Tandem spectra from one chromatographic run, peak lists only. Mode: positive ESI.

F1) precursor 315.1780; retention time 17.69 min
67.0541, int 163
69.0733, int 37
81.0692, int 109
107.0850, int 35
109.1003, int 999
110.1048, int 96
137.1275, int 21
159.1354, int 22
161.1038, int 23
183.1752, int 32
185.1311, int 26
189.0910, int 32
193.1741, int 20
207.1024, int 123
230.1575, int 21
231.1051, int 25
245.1151, int 67
259.1400, int 22

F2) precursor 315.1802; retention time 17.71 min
67.0533, int 189
68.0588, int 12
69.0684, int 14
81.0680, int 62
105.0686, int 11
107.0860, int 22
109.1001, int 999
110.1037, int 82
143.0859, int 15
149.1331, int 11
159.0771, int 22
161.0958, int 23
165.0520, int 12
171.0776, int 10
187.0750, int 23
189.0916, int 62
191.0994, int 10
207.1002, int 125
208.1039, int 26
208.1332, int 22
213.0916, int 15
229.1242, int 13
231.1039, int 60
232.1040, int 11
245.1161, int 15

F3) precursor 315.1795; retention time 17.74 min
67.0542, int 166
69.0691, int 28
79.0520, int 14
81.0695, int 104
82.0714, int 12
95.1003, int 12
107.0836, int 19
109.1009, int 999
110.1029, int 80
143.0846, int 12
159.0976, int 11
161.0957, int 32
187.0742, int 16
189.0901, int 49
203.1109, int 12
207.0989, int 164
208.1065, int 21
209.1007, int 13
213.1176, int 17
231.1032, int 33
241.1231, int 12
245.1117, int 17

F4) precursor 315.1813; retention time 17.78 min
67.0534, int 139
68.0575, int 15
69.0683, int 23
81.0692, int 82
83.0890, int 12
95.0829, int 18
107.0827, int 12
108.1081, int 10
109.1005, int 999
110.1038, int 90
116.0300, int 13
133.0961, int 15
137.0545, int 11
157.0985, int 10
159.0891, int 17
161.0954, int 28
162.0977, int 13
171.0791, int 21
171.1203, int 13
174.0607, int 15
187.0767, int 22
189.0914, int 48
190.0885, int 11
201.1356, int 13
203.1055, int 11
207.1012, int 140
208.1087, int 14
213.1335, int 13
229.1184, int 21
231.0980, int 41
232.1027, int 12
233.1104, int 10
245.1057, int 18
270.1436, int 11

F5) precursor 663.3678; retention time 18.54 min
133.0632, int 34
203.1014, int 46
205.0826, int 48
257.1165, int 569
258.1177, int 157
271.2809, int 37
275.1288, int 34
281.2138, int 33
285.1877, int 42
313.1773, int 999
314.1813, int 222
315.1919, int 187
317.2117, int 36
331.1879, int 254
349.1957, int 32

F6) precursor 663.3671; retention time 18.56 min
119.0878, int 36
161.1396, int 30
205.0834, int 61
239.1719, int 29
253.1927, int 36
257.1182, int 596
258.1217, int 112
295.1780, int 35
299.1904, int 34
313.1835, int 999
314.1801, int 225
315.1915, int 121
316.1954, int 42
317.2010, int 33
331.1863, int 242
331.2484, int 46
332.1971, int 32
333.1957, int 38

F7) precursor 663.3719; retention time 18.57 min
257.1146, int 655
258.1285, int 99
259.1326, int 57
271.2042, int 58
285.1878, int 39
295.1696, int 35
299.1958, int 60
313.1779, int 999
313.3379, int 41
314.1855, int 258
315.1917, int 143
315.2453, int 53
316.1902, int 53
331.1929, int 195
349.1873, int 58
599.3738, int 34

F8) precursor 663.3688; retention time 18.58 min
229.1669, int 34
257.1133, int 679
258.1270, int 106
295.1754, int 79
313.1798, int 999
314.1804, int 176
315.1894, int 166
315.3032, int 48
331.1826, int 219
332.2138, int 35
333.2183, int 44
349.1944, int 60
629.4685, int 37

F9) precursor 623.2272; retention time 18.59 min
85.0576, int 151
191.0990, int 185
219.1360, int 162
275.2362, int 179
315.2328, int 211
545.2166, int 154
545.2662, int 222
546.2365, int 145
573.2122, int 216
605.2379, int 999
605.3124, int 450
606.2462, int 376
607.2195, int 188
607.2818, int 205

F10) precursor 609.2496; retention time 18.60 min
297.1768, int 999

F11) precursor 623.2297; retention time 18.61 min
315.2112, int 88
464.4995, int 102
545.2209, int 191
546.2326, int 152
573.1977, int 122
574.2014, int 113
605.2385, int 999
606.2550, int 410
606.3940, int 122
607.2422, int 129

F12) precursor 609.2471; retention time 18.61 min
133.1057, int 999
149.1062, int 822
199.1563, int 886
592.5172, int 822

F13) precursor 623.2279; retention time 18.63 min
194.1231, int 68
203.0889, int 65
242.1036, int 56
259.2560, int 58
315.2017, int 92
353.4105, int 55
545.2186, int 217
546.2276, int 66
573.1987, int 116
605.2367, int 999
605.3196, int 331
606.2304, int 239
607.2306, int 150
607.5187, int 64

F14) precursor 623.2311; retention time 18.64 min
151.1442, int 71
234.1639, int 73
295.1864, int 71
315.1983, int 64
499.2093, int 79
545.2103, int 144
545.2800, int 162
546.2359, int 111
573.1906, int 94
573.2871, int 109
574.2149, int 66
605.2344, int 999
606.2390, int 316
607.2391, int 99

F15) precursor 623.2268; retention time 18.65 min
259.1886, int 95
287.2735, int 92
315.1902, int 158
545.2194, int 251
545.3281, int 100
546.2065, int 91
564.2736, int 75
573.1979, int 171
605.2301, int 999
606.2637, int 332
607.2333, int 189

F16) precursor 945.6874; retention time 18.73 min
163.1450, int 31
175.1551, int 25
181.1236, int 32
189.1635, int 24
203.1773, int 65
207.2017, int 29
211.1724, int 27
235.1658, int 97
237.1836, int 45
249.1815, int 122
261.1796, int 26
409.3536, int 126
410.3470, int 53
425.3629, int 49
426.3312, int 42
427.3522, int 990
427.5231, int 29
428.3618, int 305
429.3668, int 66
437.3416, int 62
438.3180, int 30
438.3761, int 31
455.3471, int 399
456.3500, int 148
457.3075, int 30
457.3514, int 36
471.3511, int 68
472.3369, int 58
473.3583, int 999
474.3587, int 413
475.3641, int 98

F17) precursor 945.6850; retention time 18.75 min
163.1473, int 21
175.1427, int 34
191.1744, int 43
203.1728, int 52
205.1560, int 20
207.1680, int 24
209.1595, int 26
227.1813, int 20
235.1677, int 36
237.1823, int 21
249.1851, int 48
250.1831, int 25
263.1978, int 44
391.3162, int 27
409.3462, int 195
410.3409, int 28
410.3704, int 40
425.3427, int 33
427.3572, int 785
428.3591, int 242
429.3766, int 49
437.3412, int 69
438.3514, int 27
453.3395, int 27
453.4390, int 21
455.3484, int 380
456.3505, int 90
457.3730, int 24
471.3416, int 75
473.3595, int 999
474.3650, int 258
475.3705, int 81
939.1581, int 20

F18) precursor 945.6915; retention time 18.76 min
163.1539, int 32
163.1802, int 28
175.1458, int 72
177.1652, int 26
203.1820, int 34
205.1521, int 45
207.1588, int 36
235.1811, int 34
236.1741, int 26
237.1816, int 59
249.1836, int 85
407.3182, int 28
408.3270, int 26
409.3473, int 92
410.3521, int 51
425.3343, int 70
426.4115, int 26
427.3545, int 999
428.3557, int 308
429.3719, int 82
437.3407, int 63
453.3319, int 86
454.3416, int 69
455.3502, int 390
455.4919, int 32
456.3486, int 197
457.3372, int 55
471.3674, int 50
473.3570, int 810
473.5640, int 29
474.3614, int 354
475.3592, int 74
802.8598, int 27

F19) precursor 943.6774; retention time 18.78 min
175.1485, int 52
187.1428, int 39
203.1749, int 62
205.1587, int 196
206.1617, int 82
221.1882, int 38
235.1690, int 72
237.1871, int 45
247.1697, int 66
248.1746, int 35
249.1801, int 67
271.2378, int 50
407.3481, int 114
409.3381, int 53
425.3284, int 53
426.3580, int 43
427.3532, int 840
428.3691, int 163
429.3876, int 60
430.3824, int 35
435.3199, int 49
436.3376, int 37
437.3482, int 50
453.3349, int 589
454.3354, int 283
455.3509, int 600
456.3612, int 85
456.4271, int 41
469.3360, int 35
471.3422, int 145
471.5429, int 41
472.3656, int 57
473.3608, int 999
474.3677, int 239
475.3268, int 35
475.3762, int 78

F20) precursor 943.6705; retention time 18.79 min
163.1249, int 44
189.1621, int 44
203.1800, int 62
205.1563, int 405
206.1618, int 109
219.1764, int 115
247.1699, int 81
249.2047, int 52
258.2214, int 45
262.1766, int 43
291.2274, int 41
407.3299, int 167
408.3349, int 88
408.3956, int 44
409.3452, int 171
410.3622, int 47
425.3457, int 82
426.3406, int 60
427.3561, int 710
428.3629, int 166
429.3609, int 54
435.3279, int 125
436.3394, int 46
437.3395, int 57
438.3474, int 47
439.3226, int 41
453.3336, int 999
454.3386, int 400
455.3503, int 397
456.3506, int 173
457.3344, int 60
471.3397, int 229
472.3603, int 81
473.3568, int 689
474.3675, int 127
635.6139, int 44

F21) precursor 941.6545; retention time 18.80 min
177.1694, int 15
191.1889, int 16
203.1752, int 29
205.1562, int 326
206.1648, int 62
207.1845, int 16
215.1818, int 17
219.1772, int 47
231.1712, int 16
235.1667, int 33
247.1714, int 50
248.1755, int 22
250.1966, int 22
407.3300, int 182
408.3349, int 38
409.3413, int 65
409.4086, int 20
410.3338, int 24
425.3375, int 167
425.4028, int 40
425.5241, int 16
426.3469, int 45
427.3488, int 133
428.3749, int 25
435.3246, int 47
436.3405, int 16
437.3636, int 20
453.3328, int 999
454.3348, int 190
455.3493, int 88
471.3438, int 176
471.4736, int 17
472.3495, int 58
473.3614, int 101
474.3705, int 29
627.4774, int 17

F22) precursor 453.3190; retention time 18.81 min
95.0851, int 530
107.0841, int 377
109.0996, int 461
119.0846, int 309
121.0999, int 444
123.1178, int 246
133.1010, int 440
135.1163, int 286
149.1305, int 227
161.1339, int 231
163.1120, int 232
163.1481, int 310
175.1496, int 290
177.1627, int 298
187.1482, int 425
189.1629, int 654
191.1754, int 212
193.1601, int 247
201.1627, int 895
203.1395, int 230
203.1774, int 425
205.1567, int 674
207.1708, int 243
213.1625, int 196
215.1424, int 223
215.1803, int 312
217.1539, int 230
219.1718, int 999
231.1701, int 237
233.1533, int 480
235.1730, int 236
247.1645, int 330
407.3275, int 973
408.3354, int 375
409.3418, int 251
437.3444, int 313

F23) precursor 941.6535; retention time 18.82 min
177.1720, int 12
187.1485, int 13
191.1798, int 13
201.1723, int 16
203.1430, int 19
203.1740, int 28
205.1584, int 349
206.1576, int 43
207.1832, int 15
219.1752, int 37
221.1729, int 18
235.1692, int 44
237.9964, int 14
247.1705, int 63
248.1744, int 12
249.1870, int 23
261.1894, int 20
407.3260, int 215
408.3255, int 74
409.3452, int 36
410.3431, int 18
425.3417, int 140
426.3538, int 27
427.3548, int 73
428.3576, int 29
435.3193, int 43
436.3288, int 15
453.3331, int 999
454.3373, int 276
455.3474, int 71
471.3446, int 227
471.4418, int 37
472.3485, int 58
472.4051, int 28
473.3539, int 56
580.5710, int 13

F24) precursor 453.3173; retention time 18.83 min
95.0854, int 302
99.0790, int 158
107.0853, int 336
109.1009, int 561
119.0851, int 307
121.1018, int 336
133.1017, int 315
135.1154, int 264
149.1332, int 198
159.1190, int 211
161.1309, int 460
163.1120, int 208
163.1450, int 350
175.1476, int 399
177.1319, int 182
177.1639, int 333
187.1481, int 376
189.1639, int 715
191.1769, int 193
193.1610, int 293
199.1477, int 200
201.1620, int 999
203.1782, int 429
205.1587, int 651
215.1755, int 338
217.1611, int 262
219.1735, int 998
229.1861, int 158
231.1718, int 220
233.1513, int 298
235.1717, int 172
247.1681, int 287
407.3383, int 689
408.3347, int 326
435.3201, int 229
437.3362, int 298

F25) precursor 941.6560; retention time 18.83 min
191.1521, int 19
201.1678, int 20
203.1810, int 18
205.1580, int 371
206.1582, int 54
207.1656, int 23
217.1506, int 14
219.1701, int 32
220.1805, int 16
235.1686, int 41
245.1897, int 15
247.1675, int 64
247.2058, int 20
248.2180, int 17
249.1801, int 23
250.1814, int 14
261.1873, int 14
407.3254, int 169
408.3294, int 54
409.3545, int 54
425.3374, int 127
426.3438, int 36
427.3595, int 55
428.3432, int 16
435.3302, int 59
436.3308, int 22
453.3326, int 999
454.3369, int 308
455.3412, int 87
455.4045, int 37
471.3378, int 174
472.3446, int 65
473.3604, int 70
474.3599, int 22
564.0601, int 14
695.5958, int 14

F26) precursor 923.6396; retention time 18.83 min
205.1608, int 169
206.1582, int 53
219.1704, int 74
275.2044, int 85
407.3174, int 138
408.3258, int 64
409.3352, int 69
425.3326, int 64
435.3291, int 107
453.3366, int 999
454.3510, int 257
455.3463, int 312
471.3478, int 69
472.3549, int 84

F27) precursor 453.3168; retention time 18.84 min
81.0692, int 263
95.0845, int 382
107.0848, int 202
109.1009, int 296
119.0843, int 476
121.1004, int 409
133.0997, int 290
135.1173, int 337
149.1278, int 243
159.1131, int 261
161.1324, int 480
163.1066, int 209
163.1494, int 240
175.1474, int 328
177.1596, int 358
187.1472, int 369
189.1618, int 732
191.1756, int 279
193.1616, int 237
201.1657, int 905
203.1749, int 444
205.1573, int 502
207.1716, int 185
215.1421, int 184
215.1810, int 197
217.1563, int 364
217.1879, int 248
219.1719, int 842
231.1783, int 244
233.1509, int 326
235.1688, int 324
247.1663, int 208
407.3293, int 999
408.3453, int 230
435.3201, int 190
437.3365, int 234

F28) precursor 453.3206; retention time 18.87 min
95.0858, int 377
99.0819, int 283
107.0860, int 217
109.1012, int 328
119.0843, int 363
121.0991, int 223
125.0932, int 157
133.1001, int 294
135.1168, int 338
145.1008, int 232
149.1327, int 192
159.1164, int 206
161.1295, int 390
163.1103, int 181
163.1527, int 205
175.1490, int 303
177.1246, int 197
177.1585, int 422
187.1499, int 230
189.1624, int 460
190.1665, int 216
191.1760, int 160
193.1582, int 163
201.1634, int 953
203.1765, int 468
205.1585, int 473
207.1710, int 241
215.1839, int 197
217.1599, int 241
219.1736, int 999
233.1489, int 224
235.1662, int 220
247.1681, int 224
381.2733, int 196
407.3240, int 644
408.3315, int 398

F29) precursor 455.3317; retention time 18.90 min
81.0696, int 112
95.0846, int 999
96.0882, int 132
107.0845, int 157
109.0986, int 526
119.0867, int 246
121.1025, int 199
123.1183, int 170
133.1106, int 125
147.1125, int 151
149.1339, int 113
151.1081, int 152
161.1400, int 154
163.1466, int 128
173.1314, int 194
175.1450, int 186
177.1598, int 190
187.1451, int 174
189.1617, int 249
199.1476, int 131
201.1635, int 584
202.1632, int 176
203.1775, int 220
205.1828, int 123
213.1600, int 194
215.1431, int 118
215.1781, int 154
217.1591, int 166
219.1711, int 479
220.1705, int 132
231.1711, int 167
233.1521, int 132
408.3198, int 145
419.3401, int 200
437.3345, int 224
438.3323, int 114

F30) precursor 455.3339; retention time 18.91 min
95.0848, int 999
96.0882, int 153
109.1008, int 462
119.0851, int 124
121.0997, int 133
123.1193, int 131
133.0995, int 110
135.1162, int 97
147.1165, int 92
151.1120, int 148
159.1171, int 121
161.1306, int 138
163.1480, int 184
173.1333, int 113
175.1523, int 81
177.1633, int 195
187.1459, int 176
189.1589, int 158
191.1863, int 107
199.1454, int 94
201.1627, int 800
202.1664, int 140
203.1758, int 271
205.1555, int 137
215.1798, int 84
217.1610, int 126
219.1761, int 413
220.1709, int 84
231.1725, int 234
235.1762, int 77
299.2369, int 113
391.3278, int 104
408.3368, int 81
419.3333, int 247
437.3421, int 247
438.3362, int 112

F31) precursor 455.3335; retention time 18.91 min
95.0848, int 999
105.0715, int 118
107.0857, int 158
109.1006, int 555
119.0820, int 123
121.0988, int 162
123.1157, int 242
137.1328, int 114
145.0996, int 168
147.1171, int 119
149.1327, int 156
151.1125, int 262
159.1128, int 205
161.1366, int 119
163.1446, int 160
173.1310, int 216
175.1473, int 151
177.1231, int 116
177.1618, int 181
187.1485, int 248
189.1638, int 207
191.1781, int 146
199.1492, int 204
201.1644, int 939
203.1849, int 187
213.1607, int 117
217.1518, int 240
219.1748, int 582
231.1766, int 155
233.1470, int 127
233.1866, int 121
299.2367, int 142
408.3561, int 104
419.3292, int 291
437.3328, int 230
438.3457, int 113

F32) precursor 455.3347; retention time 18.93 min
83.0836, int 84
95.0843, int 999
96.0879, int 126
109.0993, int 383
119.0862, int 118
121.0982, int 124
133.1025, int 121
135.1193, int 98
149.1395, int 84
151.1105, int 179
159.1199, int 89
161.1280, int 119
163.1456, int 161
173.1333, int 136
175.1487, int 121
177.1610, int 128
187.1441, int 192
189.1649, int 151
191.1767, int 174
192.1861, int 92
199.1423, int 131
201.1616, int 583
202.1680, int 146
203.1422, int 84
203.1796, int 289
205.1806, int 91
213.1641, int 129
219.1747, int 419
219.2278, int 107
231.1714, int 129
233.1805, int 95
299.2465, int 84
327.2674, int 106
411.3252, int 88
419.3273, int 279
437.3292, int 156

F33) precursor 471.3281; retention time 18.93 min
83.0840, int 35
95.0848, int 37
111.0794, int 39
125.0922, int 38
133.1029, int 45
161.1389, int 35
163.1469, int 60
167.1036, int 49
175.1482, int 45
177.1575, int 54
187.1427, int 42
189.1619, int 84
191.1802, int 56
201.1670, int 64
203.1754, int 92
205.1557, int 307
206.1597, int 78
215.1777, int 45
217.1541, int 36
219.1741, int 63
227.1724, int 41
229.1536, int 42
231.1720, int 52
233.1556, int 39
235.1597, int 36
237.1772, int 59
247.1602, int 104
269.2276, int 38
407.3228, int 159
408.3299, int 43
409.3436, int 57
410.3671, int 39
425.3380, int 999
426.3400, int 340
427.3531, int 48
453.3392, int 71

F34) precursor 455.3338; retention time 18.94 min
81.0685, int 139
95.0844, int 999
109.1051, int 267
111.0796, int 135
119.0853, int 199
121.1026, int 224
133.0981, int 135
135.1157, int 118
149.1306, int 151
151.1094, int 134
161.1333, int 159
163.1474, int 238
173.1285, int 264
175.1503, int 166
187.1466, int 190
189.1607, int 301
191.1792, int 527
199.1503, int 168
201.1598, int 546
202.1676, int 106
203.1785, int 313
205.1573, int 118
213.1627, int 267
215.1797, int 131
219.1724, int 591
220.1775, int 112
231.1666, int 156
249.1798, int 115
299.2604, int 120
327.2273, int 166
411.3127, int 113
419.3315, int 358
420.3256, int 132
437.3492, int 199
438.3445, int 124
439.3780, int 118

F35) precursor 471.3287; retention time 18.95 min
81.0679, int 43
95.0845, int 41
119.0844, int 32
135.1222, int 33
147.1141, int 39
149.1322, int 35
150.1343, int 27
161.1384, int 38
163.1476, int 39
164.1525, int 30
187.1462, int 60
189.1703, int 29
191.1833, int 27
201.1627, int 139
203.1779, int 36
205.1549, int 287
206.1580, int 39
219.1750, int 122
221.1846, int 29
231.1686, int 68
233.1471, int 27
233.1917, int 31
235.1651, int 80
245.1834, int 38
247.1662, int 50
301.2112, int 43
303.2220, int 27
407.3310, int 280
408.3436, int 32
409.3456, int 47
425.3374, int 999
426.3435, int 256
427.3493, int 35
435.3248, int 26
453.3377, int 79
471.3255, int 32

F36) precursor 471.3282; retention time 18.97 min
95.0871, int 42
107.0811, int 40
119.0865, int 32
121.1017, int 32
135.1146, int 33
149.1323, int 42
163.1075, int 47
163.1484, int 66
177.1235, int 35
187.1513, int 55
189.1655, int 47
201.1640, int 67
203.1718, int 118
204.1705, int 30
205.1564, int 234
206.1598, int 61
206.1929, int 30
219.1691, int 123
233.1839, int 50
245.1915, int 29
247.1753, int 86
248.1711, int 40
255.2165, int 32
301.2155, int 36
303.2275, int 30
315.2276, int 40
329.2378, int 31
407.3313, int 225
408.3213, int 49
421.8454, int 32
423.3189, int 30
425.3400, int 999
426.3413, int 342
427.3501, int 81
435.3246, int 38
453.3352, int 76

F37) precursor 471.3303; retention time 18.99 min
95.0848, int 37
109.0962, int 56
121.0995, int 42
133.1021, int 54
149.1305, int 37
161.1259, int 51
163.1553, int 48
177.1253, int 62
177.1700, int 47
187.1553, int 58
189.1582, int 53
191.1400, int 34
195.2005, int 40
201.1682, int 109
202.1576, int 35
203.1807, int 63
205.1554, int 326
219.1730, int 93
220.1781, int 78
231.1801, int 52
231.2743, int 41
233.1912, int 50
247.1699, int 120
248.1768, int 42
275.2054, int 37
301.2127, int 56
355.2819, int 35
407.3254, int 259
408.3287, int 53
409.3586, int 42
424.4025, int 37
425.3409, int 999
426.3454, int 357
427.3508, int 88
453.3399, int 78
471.3267, int 95

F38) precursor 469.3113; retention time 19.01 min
95.0861, int 74
107.0834, int 101
123.1126, int 88
133.1050, int 62
135.1124, int 131
149.0909, int 67
149.1360, int 64
163.1492, int 49
175.1471, int 62
177.1593, int 100
187.1430, int 48
189.1636, int 107
190.1635, int 55
201.1596, int 97
202.1719, int 55
203.1788, int 59
205.1564, int 289
206.1655, int 108
207.1754, int 86
217.1609, int 90
219.1733, int 67
220.1702, int 58
233.1528, int 292
234.1590, int 54
234.1997, int 81
235.1667, int 58
247.1634, int 106
297.1770, int 82
301.2036, int 60
405.3011, int 57
407.3396, int 136
423.3392, int 84
425.3382, int 999
426.3409, int 200
453.3294, int 125
453.4172, int 61

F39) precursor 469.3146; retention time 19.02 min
93.0742, int 56
95.0839, int 66
100.0963, int 55
119.0861, int 54
121.1001, int 83
135.0750, int 55
135.1209, int 60
147.1221, int 83
149.1306, int 81
151.1037, int 67
163.1198, int 57
163.1430, int 83
175.1487, int 75
177.1595, int 61
187.1460, int 83
189.1627, int 154
201.1643, int 53
203.1790, int 54
205.1615, int 190
207.1715, int 166
208.2003, int 55
217.1563, int 74
219.1779, int 127
233.1533, int 999
234.1611, int 152
235.1739, int 51
249.1897, int 60
263.1723, int 55
297.2375, int 61
301.1993, int 51
407.3316, int 185
423.3278, int 237
424.3227, int 73
425.3383, int 689
426.3476, int 72
453.3364, int 98

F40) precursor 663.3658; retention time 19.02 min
163.1469, int 51
241.1211, int 52
257.1184, int 800
258.1214, int 217
271.2244, int 54
313.1767, int 999
313.3036, int 68
314.1761, int 143
315.1908, int 260
316.2019, int 80
333.2066, int 65
644.3423, int 49

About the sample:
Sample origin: Eremophila platycalyx
Mass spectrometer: micrOTOF-Q II
Preparation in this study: Leaf material extracted (weight normalised), 50% acetonitrile extract, LC-MS/MS on micrOTOF-Q II, used for feature-based molecular networking.
Phylogenetic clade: h11
Setting: eremean
Material: leaf extract
Data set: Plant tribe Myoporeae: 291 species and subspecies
